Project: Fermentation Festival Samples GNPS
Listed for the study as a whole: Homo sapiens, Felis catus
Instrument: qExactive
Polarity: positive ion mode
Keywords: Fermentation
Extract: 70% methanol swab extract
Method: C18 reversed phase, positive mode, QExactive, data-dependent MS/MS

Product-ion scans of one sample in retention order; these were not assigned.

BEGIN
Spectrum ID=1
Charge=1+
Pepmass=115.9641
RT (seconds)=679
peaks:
(115.9643,17)
(116.0170,3)
(116.0711,21)
(116.1071,27)
(116.1436,100)
END

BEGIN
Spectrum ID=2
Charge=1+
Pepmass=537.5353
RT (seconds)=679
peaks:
(281.2947,20)
(282.2787,100)
(299.0618,2)
(299.3053,11)
END

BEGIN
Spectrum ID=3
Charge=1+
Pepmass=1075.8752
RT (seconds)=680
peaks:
(171.0137,23)
(197.0114,9)
(213.0058,32)
(214.9855,34)
(229.0011,100)
(232.9960,18)
(239.1130,6)
(240.9825,15)
(247.0113,22)
(254.9621,20)
(254.9999,8)
(267.0893,15)
(281.1046,17)
(283.0834,14)
(297.0996,13)
(299.0774,6)
(325.0767,17)
(339.0937,6)
(433.2970,8)
(435.2792,5)
(601.4857,56)
(769.6704,24)
END

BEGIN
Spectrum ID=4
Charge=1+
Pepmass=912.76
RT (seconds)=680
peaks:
(105.0701,19)
(107.0857,37)
(109.1014,100)
(119.0855,28)
(121.1013,45)
(123.1168,52)
(133.1011,37)
(135.1166,52)
(137.1323,28)
(147.1167,34)
(149.1324,35)
(161.1325,34)
(163.1479,31)
(173.1324,16)
(175.1474,20)
(243.2104,18)
(261.2210,26)
(263.2363,28)
(279.2311,24)
(337.2726,15)
(599.5029,41)
(615.4969,29)
END

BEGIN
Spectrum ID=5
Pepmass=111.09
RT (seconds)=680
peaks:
(102.9567,1)
(111.0918,100)
END

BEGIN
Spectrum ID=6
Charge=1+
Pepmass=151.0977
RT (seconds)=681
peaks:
(105.0702,3)
(107.0605,1)
(107.0859,13)
(109.0648,3)
(109.0763,10)
(109.1012,3)
(110.0715,48)
(111.0793,76)
(123.0804,2)
(123.1172,1)
(124.0870,12)
(133.1009,1)
(134.0712,11)
(151.0977,100)
END

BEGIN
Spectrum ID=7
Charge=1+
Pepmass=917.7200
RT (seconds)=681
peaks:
(107.0860,2)
(109.1012,5)
(121.1011,1)
(123.1170,3)
(135.1167,3)
(149.1323,3)
(279.2306,2)
(317.2091,2)
(319.2238,55)
(359.2562,3)
(599.5023,9)
(615.4990,1)
(621.4861,10)
(635.4627,1)
(637.4795,100)
(917.7190,82)
END

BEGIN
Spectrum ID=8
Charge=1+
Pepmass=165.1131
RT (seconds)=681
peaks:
(107.0604,9)
(109.0764,5)
(110.0715,3)
(111.0795,3)
(111.0918,13)
(116.9718,2)
(121.0761,5)
(122.0229,5)
(122.0712,15)
(123.0666,13)
(123.0797,3)
(123.0917,15)
(124.0500,4)
(124.0870,59)
(125.0948,15)
(136.0866,2)
(137.0596,3)
(137.0957,5)
(138.1024,10)
(147.0806,3)
(148.0866,41)
(165.1134,100)
END

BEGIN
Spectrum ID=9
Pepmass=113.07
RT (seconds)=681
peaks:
(113.0601,16)
(113.0712,52)
(113.0838,17)
(113.0905,96)
(113.1075,100)
END

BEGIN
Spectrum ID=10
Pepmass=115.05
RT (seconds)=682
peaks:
(115.0502,59)
(115.0756,18)
(115.0868,29)
(115.0950,100)
(115.1231,19)
END

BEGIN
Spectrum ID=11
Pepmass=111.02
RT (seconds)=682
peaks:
(102.9564,47)
(106.0151,100)
END

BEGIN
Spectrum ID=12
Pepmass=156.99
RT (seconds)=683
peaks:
(111.0748,3)
(115.9642,100)
(116.9720,2)
(133.9746,19)
(139.1119,3)
END

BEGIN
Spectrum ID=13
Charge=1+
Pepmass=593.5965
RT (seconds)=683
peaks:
(282.2783,2)
(309.3260,26)
(310.3098,100)
(327.3367,13)
END

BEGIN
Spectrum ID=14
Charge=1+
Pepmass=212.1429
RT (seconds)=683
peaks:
(120.0808,25)
(181.1012,29)
(197.1310,6)
(212.1431,100)
END

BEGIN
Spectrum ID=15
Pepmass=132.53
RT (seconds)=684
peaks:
(100.0147,4)
(100.9571,4)
(101.0114,5)
(105.0703,3)
(107.0128,1)
(112.0357,6)
(113.9639,11)
(115.9643,10)
(116.9727,7)
(117.9597,100)
(118.9597,3)
(118.9675,24)
(125.9723,3)
END

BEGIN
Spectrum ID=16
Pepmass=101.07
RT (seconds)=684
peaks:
(101.0349,73)
(101.0713,100)
(101.0792,15)
(101.1076,27)
END

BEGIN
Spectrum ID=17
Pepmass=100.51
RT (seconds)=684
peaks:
(100.0396,4)
(100.0510,14)
(100.0760,100)
(100.1123,5)
(100.9572,3)
END

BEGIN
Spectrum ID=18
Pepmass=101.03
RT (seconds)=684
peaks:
(101.0349,77)
(101.0713,100)
(101.0791,18)
(101.1076,28)
END

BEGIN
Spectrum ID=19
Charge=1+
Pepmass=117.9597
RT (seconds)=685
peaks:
(100.1124,100)
(115.9644,26)
(117.9598,54)
END

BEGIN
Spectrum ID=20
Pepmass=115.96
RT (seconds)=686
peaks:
(115.9643,41)
(116.0166,4)
(116.0707,24)
(116.1073,26)
(116.1435,100)
END

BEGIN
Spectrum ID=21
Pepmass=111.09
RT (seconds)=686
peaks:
(102.9564,1)
(106.0150,3)
(111.0919,100)
END

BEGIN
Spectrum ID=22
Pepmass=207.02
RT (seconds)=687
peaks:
(115.9642,100)
(116.9716,6)
(133.9745,16)
(156.9905,1)
(165.9910,6)
(184.0011,10)
(192.1467,7)
END

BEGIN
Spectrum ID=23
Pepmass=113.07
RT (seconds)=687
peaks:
(113.0598,18)
(113.0713,71)
(113.0836,19)
(113.0904,100)
(113.1074,100)
END

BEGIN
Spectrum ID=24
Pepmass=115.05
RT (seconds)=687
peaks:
(115.0501,73)
(115.0756,22)
(115.0868,32)
(115.0949,100)
(115.1231,22)
END

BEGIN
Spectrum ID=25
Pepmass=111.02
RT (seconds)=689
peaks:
(106.0151,100)
END

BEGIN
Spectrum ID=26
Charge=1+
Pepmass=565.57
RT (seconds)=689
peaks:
(281.2948,25)
(282.2787,100)
(299.3055,14)
(309.3259,22)
(310.3098,97)
(327.3355,10)
(397.2420,1)
END

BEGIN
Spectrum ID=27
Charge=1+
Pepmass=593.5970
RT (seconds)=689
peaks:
(282.2810,1)
(309.3260,22)
(310.3099,100)
(327.3366,12)
(338.3402,1)
END

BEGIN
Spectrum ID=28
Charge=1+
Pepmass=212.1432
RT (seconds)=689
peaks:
(103.9902,1)
(111.1164,1)
(119.0606,4)
(120.0809,28)
(166.1596,1)
(170.1895,2)
(171.0989,1)
(181.1008,30)
(195.0902,1)
(197.1321,1)
(212.1431,100)
END

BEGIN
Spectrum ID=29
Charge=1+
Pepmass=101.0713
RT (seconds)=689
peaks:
(101.0349,24)
(101.0713,100)
(101.1077,14)
END

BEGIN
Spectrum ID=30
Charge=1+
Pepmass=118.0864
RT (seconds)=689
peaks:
(100.1124,31)
(118.0863,100)
END

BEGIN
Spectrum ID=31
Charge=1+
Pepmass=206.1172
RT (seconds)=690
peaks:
(107.0606,3)
(121.0643,1)
(123.0440,15)
(123.9637,1)
(124.0870,4)
(147.0803,1)
(147.0914,1)
(148.0868,5)
(149.0595,11)
(161.0959,5)
(164.1064,4)
(164.1183,1)
(165.0907,9)
(165.1126,6)
(174.0667,1)
(189.0905,21)
(189.1135,1)
(191.1423,1)
(206.1170,100)
END

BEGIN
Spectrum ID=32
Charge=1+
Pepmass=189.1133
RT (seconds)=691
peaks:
(107.0606,47)
(118.9496,1)
(120.9650,1)
(121.9729,1)
(148.0867,62)
(172.0867,2)
(189.1132,100)
END

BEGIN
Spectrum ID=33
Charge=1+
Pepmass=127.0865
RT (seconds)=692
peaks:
(109.0762,51)
(109.1016,5)
(110.0601,5)
(116.9721,5)
(127.0868,100)
END

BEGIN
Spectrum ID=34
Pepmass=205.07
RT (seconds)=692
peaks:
(107.8997,1)
(113.9638,12)
(131.9739,2)
(149.0232,8)
(154.9893,1)
(163.0270,2)
(163.0979,2)
(164.0801,2)
(205.0680,100)
END

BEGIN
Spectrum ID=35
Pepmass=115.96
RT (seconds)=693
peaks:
(101.0633,45)
(110.9589,100)
END

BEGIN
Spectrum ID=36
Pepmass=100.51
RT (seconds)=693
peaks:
(100.0760,100)
(100.1124,34)
(100.5103,5)
(100.9570,49)
END

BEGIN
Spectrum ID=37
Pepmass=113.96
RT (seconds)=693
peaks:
(100.0061,38)
(104.9544,2)
(108.9583,10)
(109.0111,1)
(113.9638,100)
END

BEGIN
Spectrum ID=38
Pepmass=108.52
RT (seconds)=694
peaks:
(108.0557,5)
(108.0811,100)
END

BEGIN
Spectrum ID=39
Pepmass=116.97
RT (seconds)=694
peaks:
(100.1125,21)
(113.9638,100)
(116.9723,95)
END

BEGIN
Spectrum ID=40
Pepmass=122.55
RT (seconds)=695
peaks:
(100.0246,100)
(113.9637,7)
(118.0349,11)
END

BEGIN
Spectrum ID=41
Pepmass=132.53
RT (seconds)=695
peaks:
(100.0145,7)
(100.9571,4)
(101.0116,6)
(104.9519,1)
(105.0701,3)
(113.9638,8)
(114.9662,2)
(115.9642,8)
(116.9730,1)
(117.9596,100)
(118.9601,2)
(118.9675,19)
(122.0192,13)
END

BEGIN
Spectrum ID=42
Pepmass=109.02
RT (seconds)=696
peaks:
(109.0652,29)
(109.0762,100)
(109.1014,53)
END

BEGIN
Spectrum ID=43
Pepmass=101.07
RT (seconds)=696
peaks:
(100.9568,9)
(101.0604,31)
(101.0712,100)
(101.0793,32)
END

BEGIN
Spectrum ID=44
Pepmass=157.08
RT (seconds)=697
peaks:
(105.9555,2)
(113.9641,5)
(115.9643,100)
(116.9720,3)
(126.9554,11)
(133.9501,6)
(133.9760,16)
(139.1116,2)
(144.9659,4)
(151.9604,3)
(157.0836,21)
END

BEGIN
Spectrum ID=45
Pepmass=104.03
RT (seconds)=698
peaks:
(104.0704,8)
(104.1072,100)
END

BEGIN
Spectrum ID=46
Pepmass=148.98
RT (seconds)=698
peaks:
(103.0543,2)
(105.0336,44)
(107.9067,2)
(107.9507,43)
(111.0442,3)
(112.9564,1)
(113.9642,3)
(115.9702,1)
(121.0285,43)
(121.1010,4)
(121.9662,9)
(125.9610,24)
(130.9664,81)
(131.0486,13)
(141.9696,3)
(148.9769,100)
END

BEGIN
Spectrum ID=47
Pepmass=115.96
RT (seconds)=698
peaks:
(111.9685,78)
(113.9638,100)
END

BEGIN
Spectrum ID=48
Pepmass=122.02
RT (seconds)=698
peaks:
(104.0090,3)
(116.9663,73)
(122.0193,100)
END

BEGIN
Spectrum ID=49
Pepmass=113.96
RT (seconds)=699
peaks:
(107.9389,2)
(113.9639,100)
END

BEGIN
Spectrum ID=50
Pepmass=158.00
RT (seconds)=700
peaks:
(102.0916,3)
(106.9922,75)
(111.9685,8)
(113.9641,1)
(116.9674,2)
(125.0026,100)
(129.9789,3)
(139.9820,3)
(158.0028,4)
END

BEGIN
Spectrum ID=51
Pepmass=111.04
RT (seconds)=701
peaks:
(111.0443,63)
(111.0558,16)
(111.0674,21)
(111.0808,100)
(111.0917,25)
END

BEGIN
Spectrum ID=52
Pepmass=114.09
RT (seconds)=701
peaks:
(108.9585,4)
(114.0915,100)
END

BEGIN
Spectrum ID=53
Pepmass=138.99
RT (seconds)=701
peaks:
(111.0804,2)
(113.9638,20)
(114.9712,4)
(115.9702,100)
(116.0021,1)
(116.9721,17)
(121.0285,14)
(121.0397,3)
(121.1009,5)
(124.9777,1)
(131.9742,4)
END

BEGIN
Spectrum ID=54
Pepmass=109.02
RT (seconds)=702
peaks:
(107.0853,100)
END

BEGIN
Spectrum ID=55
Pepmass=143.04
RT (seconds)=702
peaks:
(101.0712,5)
(101.9504,5)
(102.0132,15)
(107.0855,1)
(113.9638,8)
(114.9660,14)
(116.9661,3)
(117.9665,4)
(118.9672,3)
(119.9612,3)
(120.0236,100)
(125.0960,4)
(132.9772,5)
(140.9825,3)
END

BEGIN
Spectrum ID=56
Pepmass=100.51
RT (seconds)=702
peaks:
(100.0760,100)
(100.1125,2)
(100.9569,3)
END

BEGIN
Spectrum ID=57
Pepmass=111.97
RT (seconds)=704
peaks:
(106.9633,15)
(111.9685,100)
END

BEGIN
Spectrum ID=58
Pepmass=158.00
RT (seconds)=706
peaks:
(102.0918,2)
(106.9921,83)
(111.9685,15)
(116.9663,1)
(125.0025,100)
(129.9789,3)
(139.9632,2)
(139.9820,3)
(141.9771,1)
(158.0033,4)
END

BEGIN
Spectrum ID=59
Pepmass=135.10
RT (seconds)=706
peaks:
(105.0700,4)
(107.0493,23)
(107.0857,100)
(116.9661,8)
END

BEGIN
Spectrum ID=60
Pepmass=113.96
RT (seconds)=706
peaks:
(108.9582,2)
(113.9638,100)
END

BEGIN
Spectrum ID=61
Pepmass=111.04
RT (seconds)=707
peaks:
(111.0443,40)
(111.0806,100)
(111.0923,16)
END

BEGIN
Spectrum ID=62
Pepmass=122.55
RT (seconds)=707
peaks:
(104.0091,2)
(105.0337,2)
(106.1335,1)
(107.0490,1)
(113.9645,2)
(115.9702,3)
(116.9663,100)
(117.9662,47)
END

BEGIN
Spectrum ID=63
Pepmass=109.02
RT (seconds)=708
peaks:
(109.0651,43)
(109.0765,25)
(109.1013,100)
END
